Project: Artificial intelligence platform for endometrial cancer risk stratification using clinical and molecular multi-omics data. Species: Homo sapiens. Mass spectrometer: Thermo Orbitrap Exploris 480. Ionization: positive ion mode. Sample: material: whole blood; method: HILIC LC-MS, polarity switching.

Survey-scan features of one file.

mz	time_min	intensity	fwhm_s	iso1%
146.060	0.70	4.3e6	3	-
212.092	0.70	4.1e6	3	-
130.065	0.70	3.8e6	7	-
730.567	0.70	3.4e6	3	-
71.611	0.70	3.1e6	3	-
544.406	0.70	2.7e6	2	-
312.253	0.70	2.6e6	2	-
173.071	0.70	2.0e6	5	-
310.201	0.70	1.9e6	3	-
361.274	0.70	1.8e6	2	-
270.243	0.70	1.6e6	3	-
88.076	0.70	1.5e6	3	-
86.060	0.70	1.3e6	7	-
385.273	0.70	9.7e5	5	-
721.511	0.70	9.3e5	3	-
145.076	0.70	8.7e5	8	-
148.039	0.70	7.8e5	5	-
122.081	0.70	5.7e5	6	-
319.263	0.70	5.6e5	4	-
616.463	0.71	4.2e6	3	-
671.497	0.71	4.0e6	4	-
433.331	0.71	3.9e6	3	-
100.076	0.71	3.7e6	5	-
452.384	0.71	3.7e6	3	-
421.367	0.71	2.9e6	5	35
623.503	0.71	2.4e6	3	42
437.399	0.71	2.3e6	3	-
435.383	0.71	1.5e6	6	-
599.503	0.71	1.4e6	4	-
575.503	0.71	1.1e6	3	-
211.144	0.71	1.0e6	4	-
397.309	0.71	9.0e5	7	-
149.082	0.71	7.7e5	4	-
419.388	0.71	7.4e5	4	-
625.517	0.71	7.3e5	3	-
172.087	0.71	5.3e5	3	-
774.593	0.72	3.7e6	3	-
415.321	0.72	3.3e6	3	-
306.279	0.72	3.3e6	3	-
419.351	0.72	1.9e6	8	-
333.205	0.72	6.7e5	4	-
220.108	0.72	5.5e5	3	-
473.324	0.72	5.3e5	3	-
660.489	0.73	4.4e6	3	-
423.383	0.73	3.6e6	3	32
543.477	0.73	3.2e6	3	-
766.534	0.73	3.0e6	6	-
108.056	0.73	2.2e6	2	-
317.247	0.73	2.0e6	2	-
427.321	0.73	1.9e6	3	-
463.376	0.73	1.9e6	3	-
95.060	0.73	1.8e6	3	-
136.087	0.73	1.4e6	3	-
265.253	0.73	1.3e6	3	-
315.195	0.73	1.2e6	3	-
205.159	0.73	9.4e5	6	-
293.248	0.73	9.0e5	3	-
525.466	0.73	7.8e5	4	-
389.305	0.73	7.5e5	5	-
305.247	0.73	5.6e5	7	-
377.341	0.73	5.2e5	3	-
364.130	0.74	2.1e6	3	-
240.196	0.74	1.4e6	4	-
237.149	0.74	1.3e6	2	-
319.226	0.74	7.4e5	8	-
277.216	0.75	5.6e6	5	-
293.211	0.75	5.1e6	2	-
261.221	0.75	2.3e6	3	-
521.420	0.76	5.9e6	4	-
281.248	0.76	5.4e6	4	-
579.496	0.76	5.2e6	3	-
503.409	0.76	4.9e6	3	-
263.238	0.76	4.6e6	5	-
501.394	0.76	2.9e6	4	-
431.315	0.76	2.3e6	6	-
531.440	0.76	2.2e6	3	-
595.422	0.77	5.9e6	3	-
796.580	0.77	5.9e6	3	-
770.566	0.77	5.8e6	2	-
84.062	0.77	5.7e6	2	-
797.622	0.77	5.4e6	3	-
89.955	0.77	5.1e6	3	-
90.179	0.77	5.1e6	2	-
683.473	0.77	5.1e6	2	-
822.536	0.77	4.7e6	2	-
844.524	0.77	4.5e6	3	-
87.512	0.77	4.4e6	3	-
802.535	0.77	4.0e6	3	-
822.636	0.77	3.7e6	2	-
860.614	0.77	3.3e6	3	-
92.734	0.77	3.2e6	2	-
88.290	0.77	3.1e6	2	-
617.936	0.77	3.1e6	4	-
92.510	0.77	2.6e6	3	-
89.395	0.77	2.5e6	3	-
84.509	0.79	4.4e6	5	-
769.554	0.79	3.4e6	3	-
169.134	0.79	2.5e6	4	-
86.097	0.80	3.7e6	6	-
540.425	0.80	2.7e6	4	-
83.060	0.81	2.8e6	11	-
677.450	0.81	2.1e6	3	-
319.303	0.82	4.8e6	5	-
86.729	0.82	1.0e6	3	-
114.091	0.82	6.5e5	24	-
548.222	0.83	1.9e6	5	16
376.259	0.83	1.1e6	7	-
171.149	0.83	8.7e5	8	-
415.211	0.83	7.7e5	5	-
228.196	0.83	7.3e5	7	-
824.556	0.83	7.2e5	5	-
336.063	0.83	5.8e5	5	-
195.123	0.84	5.3e6	13	-
217.105	0.84	2.6e6	13	-
600.468	0.84	8.3e5	4	-
79.021	0.84	6.0e5	6	-
72.044	0.84	5.7e5	9	-
529.208	0.84	5.5e5	5	-
286.144	0.84	4.5e5	7	-
364.130	0.86	9.5e5	9	-
663.453	0.86	6.2e5	36	-
307.227	0.86	5.8e5	7	-
242.284	0.86	4.8e5	3	-
244.264	0.87	1.2e6	3	-
367.284	0.87	8.5e5	6	-
227.175	0.87	6.6e5	23	-
137.071	0.87	5.8e5	10	-
382.440	0.87	5.6e5	6	-
661.460	0.88	2.5e6	3	71
191.082	0.88	1.0e6	32	-
118.086	0.88	9.8e5	14	-
133.086	0.89	1.4e6	16	-
490.459	0.89	9.0e5	5	-
174.079	0.89	8.3e5	9	-
421.154	0.89	5.9e5	7	-
349.273	0.89	5.8e5	4	-
240.152	0.89	5.7e5	5	-
333.144	0.91	1.6e6	8	-
261.131	0.91	1.2e6	17	-
642.566	0.91	9.9e5	9	-
175.034	0.91	8.4e5	9	-
109.076	0.91	7.0e5	9	-
253.253	0.91	6.5e5	11	-
277.105	0.91	6.1e5	15	-
242.248	0.92	2.6e6	4	17
89.060	0.92	2.5e6	11	-
173.078	0.92	1.4e6	12	-
177.112	0.92	7.8e5	16	-
372.293	0.92	7.0e5	3	-
138.091	0.92	6.5e5	11	-
299.139	0.93	3.3e6	9	24
584.263	0.93	2.1e6	7	-
585.269	0.93	1.8e6	7	33
227.212	0.93	1.7e6	3	-
210.185	0.93	1.7e6	4	-
245.227	0.93	7.0e5	13	-
191.008	0.93	6.5e5	7	-
270.218	0.93	6.3e5	4	-
638.535	0.93	6.3e5	24	-
328.233	0.93	4.7e5	18	-
683.473	0.94	1.7e6	5	85
368.316	0.94	1.4e6	3	-
299.258	0.94	1.1e6	10	-
344.262	0.94	9.2e5	4	-
214.253	0.94	7.4e5	5	-
311.222	0.94	7.3e5	5	-
81.070	0.94	6.6e5	33	-
206.982	0.94	6.3e5	9	-
300.202	0.95	1.1e6	19	-
485.356	0.95	5.9e5	5	-
278.220	0.95	5.8e5	34	-
495.404	0.95	5.5e5	11	-
285.124	0.95	5.0e5	7	-
275.049	0.96	4.8e6	4	15
563.428	0.96	2.4e6	5	26
330.337	0.96	1.5e6	7	-
405.373	0.96	1.4e6	32	-
280.235	0.96	1.4e6	36	-
533.456	0.96	1.3e6	20	-
505.425	0.96	1.3e6	40	-
298.201	0.96	1.1e6	7	-
295.227	0.96	1.1e6	35	-
221.092	0.96	1.0e6	36	-
351.214	0.96	9.1e5	7	-
477.394	0.96	8.2e5	41	-
507.368	0.96	7.5e5	7	58
272.259	0.96	7.2e5	8	-
543.401	0.96	7.2e5	7	-
293.211	0.96	7.1e5	14	-
189.164	0.96	7.0e5	9	-
329.232	0.96	5.8e5	5	-
125.096	0.96	5.7e5	7	-
579.401	0.96	5.3e5	10	-
620.525	0.96	5.3e5	13	-
485.399	0.96	5.2e5	34	-
123.092	0.96	4.9e5	7	-
478.398	0.96	4.6e5	5	-
283.175	0.97	3.9e6	20	14
561.488	0.97	3.5e6	27	37
218.212	0.97	3.3e6	3	-
